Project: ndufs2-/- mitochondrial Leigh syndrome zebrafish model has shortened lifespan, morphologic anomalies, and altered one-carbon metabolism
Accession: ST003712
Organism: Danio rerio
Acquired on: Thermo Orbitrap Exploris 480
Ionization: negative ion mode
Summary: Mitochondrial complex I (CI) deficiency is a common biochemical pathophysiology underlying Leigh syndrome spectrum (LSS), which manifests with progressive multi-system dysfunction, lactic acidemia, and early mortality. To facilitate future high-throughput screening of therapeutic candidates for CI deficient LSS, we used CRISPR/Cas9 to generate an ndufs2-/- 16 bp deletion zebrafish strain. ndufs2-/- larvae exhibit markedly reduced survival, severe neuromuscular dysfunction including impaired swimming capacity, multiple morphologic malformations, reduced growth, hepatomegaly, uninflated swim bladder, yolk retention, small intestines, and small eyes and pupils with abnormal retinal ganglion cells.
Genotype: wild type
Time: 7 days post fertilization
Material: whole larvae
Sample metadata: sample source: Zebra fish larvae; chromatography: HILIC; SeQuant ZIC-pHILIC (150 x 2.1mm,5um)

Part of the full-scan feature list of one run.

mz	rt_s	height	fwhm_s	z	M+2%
264.976	574	1.0e6	13	-	-
202.027	574	9.6e5	14	-	-
789.446	574	9.5e5	9	2	-
282.463	574	8.5e5	11	-	-
565.963	574	7.4e5	13	2	-
669.971	574	7.1e5	11	1	40
549.941	574	6.0e5	19	-	-
563.935	574	5.6e5	13	-	-
547.967	574	5.1e5	13	-	-
1057.926	574	4.3e5	10	-	-
410.915	574	4.0e5	13	-	-
427.020	574	3.9e5	14	-	-
543.936	574	3.4e5	10	-	-
570.965	574	3.4e5	10	-	-
1054.932	574	3.4e5	13	1	-
466.003	574	3.2e5	14	-	-
281.966	574	3.0e5	11	-	-
312.965	574	2.9e5	13	-	-
86.829	574	2.6e5	7	-	-
538.943	574	2.4e5	10	-	-
1093.008	574	2.3e5	16	-	-
532.450	574	2.3e5	7	-	-
735.982	574	2.1e5	10	-	-
1083.945	574	2.0e5	7	-	-
199.134	574	2.0e5	147	-	-
558.912	574	1.7e5	13	-	-
547.974	574	1.6e5	11	-	-
278.872	574	1.5e5	9	-	-
1058.429	574	1.4e5	11	-	-
146.996	574	1.2e5	11	-	-
770.473	576	1.9e6	11	2	-
535.947	576	1.9e6	10	2	-
1045.940	576	1.2e6	10	2	-
154.015	576	9.0e5	11	-	-
334.482	576	6.7e5	7	-	-
525.465	576	6.1e5	9	2	-
272.481	576	5.5e5	10	-	-
1056.926	576	5.1e5	10	2	-
685.948	576	3.8e5	10	-	-
1050.934	576	3.1e5	11	-	-
1065.917	576	2.4e5	11	-	-
573.964	576	2.4e5	11	-	-
523.991	576	2.4e5	11	-	-
176.981	576	2.4e5	10	-	-
126.497	576	2.2e5	16	-	-
271.465	576	2.1e5	6	-	-
565.915	576	2.1e5	24	-	-
238.982	576	1.9e5	14	-	-
294.974	576	1.9e5	10	-	-
114.996	576	1.8e5	10	-	-
351.057	576	1.7e5	7	-	-
543.435	576	1.7e5	10	-	-
266.152	576	1.5e5	21	-	-
711.025	576	1.5e5	14	-	-
627.940	576	1.5e5	17	-	-
487.979	576	1.5e5	13	-	-
283.029	576	1.2e5	14	-	-
311.470	577	1.8e6	11	-	-
285.480	577	1.5e6	14	2	-
792.441	577	1.1e6	10	2	-
1042.945	577	4.9e5	10	-	-
312.469	577	4.8e5	7	-	-
535.953	577	4.7e5	16	-	-
607.925	577	4.6e5	10	-	-
294.987	577	4.5e5	13	-	-
342.470	577	4.3e5	10	-	-
577.947	577	4.2e5	10	-	-
126.498	577	4.1e5	11	-	-
199.008	577	4.0e5	11	-	-
158.926	577	3.8e5	16	-	-
506.013	577	3.7e5	13	-	-
1053.932	577	3.3e5	13	2	-
1043.445	577	2.8e5	11	-	-
304.471	577	2.4e5	7	-	-
506.016	577	2.4e5	11	-	-
335.481	577	2.1e5	10	-	-
842.431	577	2.0e5	13	2	-
278.952	577	2.0e5	13	-	-
168.016	577	1.9e5	11	-	-
159.015	577	1.7e5	14	-	-
1055.434	577	1.6e5	10	-	-
110.025	577	1.5e5	16	-	-
1106.420	577	1.5e5	9	-	-
609.962	579	1.4e6	19	1	18
565.956	579	1.0e6	11	2	-
179.020	579	8.8e5	9	-	-
538.950	579	7.7e5	14	1	-
174.993	579	5.6e5	19	-	-
546.936	579	4.8e5	7	2	-
800.434	579	4.3e5	9	-	-
546.971	579	4.3e5	11	-	-
105.020	579	4.2e5	26	-	-
508.014	579	3.8e5	11	-	-
125.025	579	3.6e5	16	-	-
641.914	579	3.3e5	19	-	-
668.978	579	3.2e5	14	-	-
394.901	579	2.8e5	13	-	-
285.271	579	2.7e5	6	-	-
576.954	579	2.3e5	21	-	-
538.956	579	2.2e5	17	-	-
